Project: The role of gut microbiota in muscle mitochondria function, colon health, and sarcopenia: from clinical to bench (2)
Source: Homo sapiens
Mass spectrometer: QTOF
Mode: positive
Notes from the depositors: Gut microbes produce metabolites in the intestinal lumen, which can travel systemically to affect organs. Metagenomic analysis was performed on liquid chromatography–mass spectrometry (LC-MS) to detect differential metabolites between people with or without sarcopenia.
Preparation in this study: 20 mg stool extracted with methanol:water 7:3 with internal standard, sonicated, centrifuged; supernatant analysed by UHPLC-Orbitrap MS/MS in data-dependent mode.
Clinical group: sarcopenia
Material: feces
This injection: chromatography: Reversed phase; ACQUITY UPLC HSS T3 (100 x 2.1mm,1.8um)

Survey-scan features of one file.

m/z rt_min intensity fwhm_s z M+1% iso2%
255.122 2.57 6.5e2 15 - - -
295.115 2.57 6.2e2 7 - - -
227.090 2.57 5.0e2 6 - - -
107.049 2.57 3.8e2 4 - - -
269.078 2.57 3.6e2 2 - - -
77.039 2.57 3.5e2 3 - - -
179.070 2.57 2.4e2 2 - - -
253.105 2.58 1.2e3 7 - - -
153.091 2.58 1.2e3 21 - - -
169.086 2.58 1.2e3 16 - - -
213.112 2.58 1.0e3 13 - - -
211.058 2.58 9.9e2 2 - - -
149.060 2.58 8.8e2 3 - - -
325.059 2.58 6.1e2 2 - - -
239.089 2.58 5.3e2 10 - - -
225.111 2.58 5.3e2 16 - - -
97.065 2.58 5.2e2 30 - - -
248.139 2.58 4.7e2 5 - - -
247.027 2.58 4.5e2 2 - - -
85.065 2.58 4.2e2 19 - - -
111.044 2.58 4.2e2 9 - - -
191.070 2.58 4.0e2 2 - - -
163.076 2.58 3.9e2 2 - - -
71.050 2.58 3.4e2 13 - - -
211.095 2.59 1.4e3 14 - - -
251.089 2.59 8.5e2 20 - - -
155.107 2.59 5.0e2 13 - - -
85.029 2.59 3.7e2 6 - - -
235.095 2.59 3.7e2 4 - - -
157.086 2.59 2.9e2 3 - - -
195.101 2.60 9.1e2 21 - - -
199.095 2.60 5.9e2 24 - - -
181.085 2.60 4.7e2 12 - - -
352.184 2.60 4.5e2 2 - - -
195.149 2.60 4.3e2 18 - - -
113.060 2.60 4.2e2 20 - - -
178.084 2.60 3.9e2 2 - - -
201.107 2.60 3.8e2 3 - - -
167.069 2.60 3.4e2 6 - - -
297.154 2.60 7.3e2 2 - - -
81.034 2.60 5.7e2 22 - - -
330.201 2.60 4.7e2 3 - - -
70.065 2.60 4.2e2 4 - - -
165.131 2.60 3.5e2 13 - - -
314.180 2.61 1.3e3 3 - - -
308.113 2.61 5.6e2 4 - - -
268.165 2.61 5.4e2 2 - - -
112.112 2.61 5.1e2 2 - - -
237.111 2.61 4.6e2 15 - - -
191.022 2.61 3.1e2 5 - - -
151.075 2.62 1.0e3 20 - - -
207.149 2.62 3.8e2 2 - - -
272.937 2.62 3.5e2 9 - - -
111.080 2.62 3.4e2 4 - - -
141.006 2.62 2.8e2 9 - - -
141.091 2.63 5.8e2 20 - - -
230.097 2.63 3.4e2 2 - - -
265.068 2.64 1.0e3 3 - - -
99.044 2.64 8.1e2 11 - - -
171.101 2.64 5.4e2 18 - - -
210.113 2.64 4.6e2 3 - - -
253.099 2.65 9.1e2 2 - - -
155.070 2.65 5.7e2 13 - - -
109.065 2.65 5.6e2 19 - - -
348.105 2.65 5.0e2 6 - - -
416.212 2.65 3.6e2 2 - - -
200.022 2.65 3.2e2 3 - - -
246.080 2.66 5.8e2 2 - - -
158.018 2.66 2.6e2 6 - - -
84.081 2.67 9.1e2 13 - - -
139.075 2.67 5.5e2 16 - - -
89.060 2.67 5.2e2 2 - - -
144.103 2.67 5.0e2 2 - - -
102.092 2.67 3.1e2 6 - - -
193.084 2.68 7.4e2 21 - - -
130.065 2.68 7.0e2 4 - - -
257.112 2.68 4.4e2 2 - - -
310.201 2.69 1.3e3 3 - - -
253.104 2.69 9.2e2 8 - - -
137.060 2.69 8.8e2 4 - - -
265.104 2.69 7.2e2 3 - - -
191.117 2.69 6.3e2 3 - - -
91.055 2.69 4.6e2 14 - - -
295.164 2.69 7.9e2 5 - - -
207.102 2.69 7.0e2 4 - - -
460.275 2.69 4.5e2 2 - - -
423.294 2.71 1.1e3 2 - - -
299.127 2.71 4.1e2 2 - - -
239.116 2.72 1.3e3 2 - - -
314.175 2.72 1.1e3 3 - - -
359.229 2.73 4.2e2 3 - - -
146.060 2.74 6.8e2 3 - - -
155.107 2.74 5.2e2 4 - - -
358.270 2.74 1.0e3 3 - - -
260.102 2.74 8.7e2 3 - - -
215.082 2.74 7.1e2 5 - - -
444.243 2.74 6.0e2 2 - - -
262.981 2.74 5.2e2 33 - - -
218.081 2.74 4.5e2 2 - - -
300.096 2.74 3.1e2 2 - - -
